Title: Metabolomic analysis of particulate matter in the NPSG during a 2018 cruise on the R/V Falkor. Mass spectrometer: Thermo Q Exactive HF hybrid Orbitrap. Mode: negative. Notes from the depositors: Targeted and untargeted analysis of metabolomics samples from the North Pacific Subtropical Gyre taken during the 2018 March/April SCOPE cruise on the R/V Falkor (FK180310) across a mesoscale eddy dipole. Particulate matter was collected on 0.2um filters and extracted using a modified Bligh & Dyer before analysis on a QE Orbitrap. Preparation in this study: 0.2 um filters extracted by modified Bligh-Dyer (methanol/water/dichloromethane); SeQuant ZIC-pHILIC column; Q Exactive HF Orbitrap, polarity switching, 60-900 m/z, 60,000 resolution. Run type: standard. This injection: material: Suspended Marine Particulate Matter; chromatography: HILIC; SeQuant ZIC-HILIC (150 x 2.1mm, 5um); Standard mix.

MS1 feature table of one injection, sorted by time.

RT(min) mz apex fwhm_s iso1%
8.56 110.035 3.3e5 4 -
8.56 95.024 3.2e5 16 -
8.56 147.067 3.2e5 5 -
8.56 111.055 2.8e5 11 -
8.56 108.019 2.0e5 18 -
8.56 111.019 2.0e5 12 -
8.56 172.062 1.3e5 22 -
8.56 96.008 1.2e5 8 -
8.56 146.024 1.1e5 5 -
8.57 117.018 1.1e5 7 -
8.59 90.009 1.9e5 14 -
8.59 125.899 1.8e5 13 -
8.59 227.288 1.7e5 5 -
8.60 258.733 7.4e5 12 -
8.60 60.869 7.0e5 6 -
8.60 253.093 4.8e5 14 -
8.60 206.952 1.4e5 33 -
8.60 181.069 1.1e5 14 -
8.62 123.901 4.6e5 17 -
8.62 346.872 4.1e5 13 -
8.62 264.726 2.2e5 8 -
8.62 307.140 1.4e5 36 -
8.62 95.979 1.3e5 24 -
8.63 262.728 6.1e5 13 -
8.63 130.040 5.2e5 18 -
8.63 256.735 3.1e5 12 -
8.63 144.056 2.2e5 11 -
8.63 94.913 2.1e5 21 -
8.63 121.040 2.0e5 14 -
8.63 133.040 1.6e5 17 -
8.63 220.046 1.5e5 14 -
8.63 135.055 1.3e5 9 -
8.65 68.013 4.9e5 11 -
8.65 105.045 4.6e5 12 -
8.65 136.051 4.5e5 8 -
8.65 123.055 4.1e5 14 -
8.65 124.051 3.1e5 5 -
8.65 257.734 2.7e5 12 -
8.65 61.005 1.6e5 10 -
8.65 184.062 1.2e5 14 -
8.65 333.156 9.9e4 13 -
8.66 259.732 3.5e5 13 -
8.66 86.024 2.7e5 11 -
8.66 315.084 1.9e5 17 -
8.66 157.015 1.8e5 29 -
8.66 60.979 1.7e5 6 -
8.66 261.730 1.5e5 8 -
8.66 291.145 1.0e5 10 -
8.68 129.018 2.4e5 30 -
8.68 171.102 1.2e5 37 -
8.69 215.781 2.1e5 10 -
8.69 227.088 1.5e5 10 -
8.71 82.029 4.4e5 15 -
8.71 125.035 2.4e5 10 -
8.71 114.019 1.5e5 14 -
8.72 176.817 5.7e5 10 -
8.72 348.870 3.9e5 14 -
8.72 180.812 3.4e5 9 -
8.72 227.284 1.9e5 18 -
8.74 131.035 4.8e5 11 -
8.74 134.894 3.3e5 35 -
8.74 211.786 1.5e5 14 -
8.75 92.024 6.5e5 4 -
8.75 214.783 6.4e5 15 -
8.75 216.780 6.1e5 15 -
8.75 163.062 5.0e5 6 -
8.75 60.869 4.1e5 6 -
8.75 212.785 3.8e5 14 -
8.75 65.997 3.6e5 17 -
8.75 213.784 3.4e5 11 -
8.75 118.040 3.1e5 7 -
8.75 107.024 3.0e5 6 -
8.75 218.778 2.8e5 16 -
8.75 93.008 2.5e5 13 -
8.75 149.046 1.9e5 17 -
8.75 134.071 1.7e5 6 -
8.75 96.911 1.4e5 38 -
8.75 119.024 1.3e5 7 -
8.75 137.035 1.1e5 15 -
8.77 171.831 2.6e5 23 -
8.77 220.776 1.1e5 13 -
8.81 60.869 4.1e5 5 -
8.81 146.024 1.0e5 25 -
8.83 167.836 4.5e5 25 -
8.83 61.009 1.5e5 31 -
8.83 61.036 1.2e5 26 -
8.84 169.833 5.6e5 23 -
8.84 198.078 1.5e5 6 -
8.84 202.073 1.5e5 21 -
8.84 257.939 1.2e5 8 -
8.86 208.941 1.5e5 15 -
8.89 136.877 1.6e5 17 -
8.90 134.864 7.9e5 61 -
8.90 228.904 1.4e5 9 -
8.92 61.017 5.4e5 11 -
8.92 60.967 3.5e5 6 -
8.92 138.874 2.2e5 13 -
8.92 144.102 1.1e5 10 -
8.92 164.839 1.0e5 18 -
8.95 151.950 1.4e5 13 -
8.96 60.870 4.2e5 5 -
8.99 176.836 3.0e5 16 -
8.99 227.286 1.3e5 10 -
8.99 172.062 1.1e5 20 -
9.01 416.564 1.6e5 21 -
9.02 60.983 6.0e5 20 -
9.02 174.839 5.3e5 16 -
9.02 172.841 3.6e5 15 22
9.04 125.035 1.1e5 19 -
9.04 162.842 1.0e5 11 -
9.05 60.957 1.4e5 16 -
9.10 136.862 3.9e5 61 -
9.12 207.846 2.2e5 22 -
9.12 160.051 9.9e4 14 -
9.13 212.862 2.5e5 31 -
9.13 210.840 2.0e5 19 -
9.13 209.843 1.2e5 15 -
9.13 186.891 1.1e5 22 -
9.15 108.936 3.0e5 25 -
9.16 189.880 1.6e5 32 -
9.18 216.856 1.8e5 31 -
9.18 227.283 1.2e5 19 -
9.22 188.879 6.5e5 37 -
9.22 96.953 1.2e5 33 -
9.24 321.733 2.1e5 13 -
9.29 307.043 3.0e5 14 -
9.29 159.905 1.8e5 33 -
9.32 289.070 4.6e5 11 15
9.32 117.018 4.6e5 40 -
9.35 240.790 1.1e5 23 -
9.36 115.920 9.9e4 29 -
9.38 144.869 6.1e5 18 -
9.38 92.024 3.0e5 8 -
9.38 167.020 1.3e5 15 -
9.38 217.048 1.1e5 13 -
9.39 126.903 5.3e5 33 -
9.39 60.967 1.5e5 15 -
9.39 112.998 1.3e5 54 -
9.39 172.062 9.9e4 25 -
9.39 116.917 9.9e4 23 -
9.41 72.942 6.5e5 21 -
9.41 146.866 6.2e5 17 -
9.41 164.038 3.8e5 11 -
9.41 148.863 2.1e5 18 -
9.41 144.056 1.3e5 18 -
9.41 202.073 1.1e5 18 -
9.42 70.945 7.9e5 19 -
9.42 94.924 6.6e5 45 -
9.42 154.017 2.0e5 19 -
9.42 246.057 1.5e5 32 -
9.42 477.038 1.0e5 8 -
9.44 257.962 1.6e5 7 -
9.44 114.019 9.9e4 4 -
9.46 74.939 1.6e5 18 -
9.46 421.088 1.5e5 11 -
9.46 286.765 1.3e5 13 -
9.47 419.091 5.2e5 10 -
9.47 61.017 3.6e5 8 -
9.47 228.952 1.6e5 7 -
9.47 441.061 1.3e5 7 -
9.47 192.976 1.1e5 12 -
9.49 186.882 5.7e5 34 -
9.49 168.916 5.4e5 41 -
9.49 282.771 2.3e5 15 24
9.49 187.883 1.8e5 30 -
9.49 230.950 1.7e5 7 -
9.49 479.035 1.0e5 8 -
9.50 320.732 5.2e5 9 -
9.50 318.735 4.5e5 28 -
9.50 322.729 3.8e5 9 31
9.50 319.736 1.7e5 8 -
9.50 316.738 1.5e5 8 29
9.50 169.917 1.3e5 45 -
9.52 206.846 7.6e5 12 -
9.52 208.843 5.5e5 9 -
9.52 190.877 3.1e5 36 -
9.52 214.859 2.9e5 35 -
9.52 90.009 1.5e5 19 -
9.52 146.071 1.1e5 22 -
9.53 204.848 4.9e5 11 -
9.53 170.913 4.3e5 44 -
9.53 108.936 3.5e5 29 -
9.53 157.051 3.1e5 14 -
9.53 133.051 2.3e5 23 -
9.53 214.048 1.6e5 13 -
9.53 205.849 1.4e5 6 -
9.53 116.024 1.0e5 19 -
9.55 172.910 1.6e5 41 -
9.55 198.078 1.0e5 10 -
9.56 93.960 3.6e5 50 -
9.58 171.914 1.2e5 24 -
9.59 184.893 1.4e5 19 -
9.59 133.040 1.3e5 9 -
9.59 110.933 1.3e5 43 -
9.63 327.120 3.4e5 12 -
9.63 152.947 3.0e5 16 -
9.63 66.009 2.0e5 11 -
9.63 166.927 1.5e5 16 -
9.63 176.825 1.5e5 11 -
9.63 228.904 1.5e5 12 -
9.63 226.907 1.3e5 14 -
9.63 146.035 1.2e5 16 -
9.64 60.983 6.4e5 26 -
9.64 150.950 6.0e5 16 -
9.64 60.869 3.4e5 8 -
9.64 151.950 1.6e5 14 -
9.66 60.967 4.3e5 5 -
9.67 167.836 4.3e5 10 -
9.67 171.831 2.2e5 7 -
9.67 160.841 1.9e5 16 -
9.67 199.805 1.5e5 14 -
9.67 74.961 1.1e5 16 -
9.69 174.828 3.9e5 12 -
9.69 197.807 2.6e5 10 -
9.69 195.810 1.9e5 8 -
9.69 162.838 1.7e5 15 -
9.69 208.941 1.3e5 9 -
9.69 203.056 1.1e5 13 -
9.70 169.833 5.4e5 10 -
9.70 245.043 5.3e5 10 -
9.70 822.135 1.1e5 46 -
9.72 61.017 4.4e5 11 -
9.72 61.036 1.4e5 15 -
9.72 60.947 1.3e5 16 -
9.72 61.008 1.2e5 27 -
9.73 60.870 5.0e5 7 -
9.73 61.027 2.7e5 15 -
9.73 61.010 1.5e5 7 -
9.73 834.136 1.0e5 56 -
9.75 92.024 4.9e5 14 -
9.75 148.051 4.9e5 5 -
9.75 65.013 4.3e5 5 -
9.75 68.013 4.3e5 5 -
9.75 166.054 2.9e5 30 -
9.75 173.082 2.1e5 56 -
9.75 307.140 1.3e5 16 -
9.75 111.019 1.2e5 27 -
9.75 60.979 1.2e5 5 -
9.76 162.067 1.8e5 14 -
9.76 289.130 1.3e5 19 -
9.79 263.114 1.7e5 41 -
9.79 61.004 1.6e5 13 -
9.79 157.997 1.2e5 26 -
9.81 129.018 3.6e5 40 -
9.81 118.040 3.1e5 17 -
9.81 243.124 1.1e5 36 -
9.82 123.901 4.7e5 87 -
9.82 348.870 2.4e5 23 -
9.82 393.535 1.6e5 16 -
9.84 346.872 3.6e5 17 -
9.84 80.916 2.3e5 8 -
9.84 227.281 1.8e5 14 -
9.84 109.941 1.7e5 16 -
9.84 146.072 1.2e5 13 -
9.84 137.035 1.1e5 9 -
9.84 157.015 1.0e5 34 -
9.85 403.556 5.7e5 46 -
9.85 149.046 1.3e5 6 -
9.85 273.099 1.0e5 7 -
9.87 60.967 2.0e5 6 -
9.87 71.013 1.8e5 30 -
9.87 99.044 1.8e5 53 -
9.87 214.080 1.4e5 55 -
9.87 312.131 1.4e5 17 -
9.87 210.059 1.2e5 22 -
9.87 256.236 1.1e5 23 -
9.87 60.974 1.1e5 25 -
9.87 105.959 1.1e5 25 -
9.88 90.009 1.8e5 14 -
9.88 66.009 1.6e5 6 -
9.88 121.040 1.3e5 18 -
9.90 65.013 2.9e5 8 -
9.90 233.103 2.3e5 48 -
9.90 74.024 1.2e5 12 -
9.91 101.023 4.5e5 99 -
9.91 255.032 1.7e5 16 -
9.94 61.017 5.8e5 4 -
9.94 60.967 4.5e5 4 -
9.94 414.541 2.7e5 24 -
9.94 60.947 1.7e5 10 -
9.94 830.090 1.6e5 23 -
9.94 103.039 1.1e5 18 -
9.96 115.003 5.4e5 14 -
9.96 118.050 2.7e5 11 -
9.96 174.077 1.7e5 18 -
9.96 146.024 1.2e5 22 -
9.96 249.098 1.0e5 14 -
9.97 61.005 1.7e5 13 -
10.03 243.099 4.5e5 13 -
10.03 115.039 3.9e5 17 -
10.03 89.023 3.0e5 14 -
10.03 250.093 2.1e5 13 -
10.03 61.036 1.5e5 41 -
10.03 227.280 1.4e5 12 -
10.03 345.131 1.3e5 13 -
10.05 91.029 7.8e5 8 -
10.05 171.067 3.6e5 17 -
10.05 134.035 3.0e5 17 -
10.05 189.077 2.6e5 10 -
10.05 186.078 2.4e5 32 -
10.05 111.055 1.8e5 20 -
10.05 137.035 1.4e5 13 -
10.05 256.947 1.2e5 26 -
10.05 217.072 1.0e5 11 -
10.05 404.559 1.0e5 18 -
10.06 60.956 2.5e5 22 -
10.06 219.087 2.4e5 18 -
10.06 415.042 1.4e5 32 -
10.08 808.120 3.2e5 50 38
10.08 130.061 2.2e5 11 -
10.08 228.081 2.1e5 13 -
10.08 410.564 1.9e5 39 -
10.09 125.017 6.1e5 13 -
10.09 76.969 3.9e5 102 -
10.09 98.006 3.0e5 12 -
10.09 184.937 1.0e5 23 -
10.09 160.051 1.0e5 9 -
10.11 60.947 1.6e5 8 -
10.11 91.058 1.5e5 10 -
10.12 88.039 6.5e5 11 -
10.12 144.056 1.3e5 16 -
10.14 143.070 2.8e5 46 -
10.14 60.974 1.5e5 31 -
10.14 60.016 1.2e5 6 -
10.15 114.019 1.2e5 11 -
10.16 130.050 6.6e5 12 -
10.16 254.698 4.1e5 11 -
10.16 105.045 3.7e5 7 -
10.16 131.035 3.7e5 4 -
10.16 157.051 3.6e5 4 -
10.16 130.040 3.5e5 4 -
10.16 121.051 3.2e5 12 -
10.16 231.087 1.8e5 48 -
10.18 175.061 2.8e5 21 -
10.18 155.058 2.3e5 14 -
10.19 273.098 1.2e5 12 -
10.19 194.042 1.2e5 13 -
10.21 425.569 2.1e5 12 -
10.21 227.285 1.8e5 35 -
10.21 249.098 1.4e5 26 -
10.22 95.979 1.8e5 22 -
10.22 333.156 1.0e5 6 -
10.24 318.096 7.2e5 13 -
10.24 197.022 2.2e5 12 -
10.24 221.066 1.2e5 11 -
10.25 171.006 7.9e5 12 -
10.25 256.096 2.4e5 13 -
10.25 61.004 1.6e5 9 -
10.25 60.979 1.3e5 17 -
10.27 61.017 5.2e5 12 -
10.27 157.997 1.3e5 10 -
10.28 134.981 8.1e5 77 -
10.28 237.002 1.4e5 11 -
10.28 311.897 1.0e5 8 -
10.30 178.036 1.1e5 9 -
10.31 136.051 3.9e5 7 -
10.31 131.035 3.1e5 14 -
10.31 61.027 2.7e5 45 -
10.31 82.040 2.6e5 6 -
10.31 122.035 2.5e5 12 -
10.31 107.024 2.3e5 20 -
10.31 393.536 1.6e5 39 -
10.31 114.019 1.3e5 22 -
10.31 137.035 1.2e5 13 -
10.31 226.054 1.0e5 22 -
10.31 134.071 1.0e5 8 -
10.33 150.959 1.1e5 23 -
10.34 134.035 3.9e5 20 -
10.34 163.062 3.6e5 15 -
10.34 404.057 2.5e5 22 -
10.34 213.073 1.4e5 23 -
10.34 830.090 1.3e5 9 -
10.36 150.066 3.5e5 13 -
10.36 147.067 2.0e5 12 -
10.36 93.008 1.6e5 12 -
10.36 560.876 1.4e5 30 -
10.36 108.056 1.1e5 8 -
10.37 103.039 1.2e5 12 -
10.39 125.899 1.9e5 17 -
10.39 134.960 1.7e5 33 -
10.39 210.059 1.3e5 45 -
10.39 126.002 1.3e5 10 -
10.40 171.138 1.5e5 51 -
10.40 149.046 1.5e5 14 -
10.40 198.078 1.4e5 13 -
10.40 110.043 1.1e5 14 -
10.42 60.870 6.4e5 31 -
10.42 273.098 1.1e5 9 -
10.44 68.013 5.3e5 14 -
10.44 148.051 4.5e5 10 -
10.44 65.997 2.5e5 14 -
10.44 108.019 2.0e5 13 -
10.44 203.092 1.9e5 29 -
10.44 121.040 1.5e5 12 -
10.44 146.071 1.4e5 29 -
10.45 337.906 6.9e5 183 -
10.45 128.031 5.4e5 12 -
10.45 65.013 4.5e5 21 -
10.45 60.967 4.4e5 6 -
10.45 243.124 1.3e5 6 -
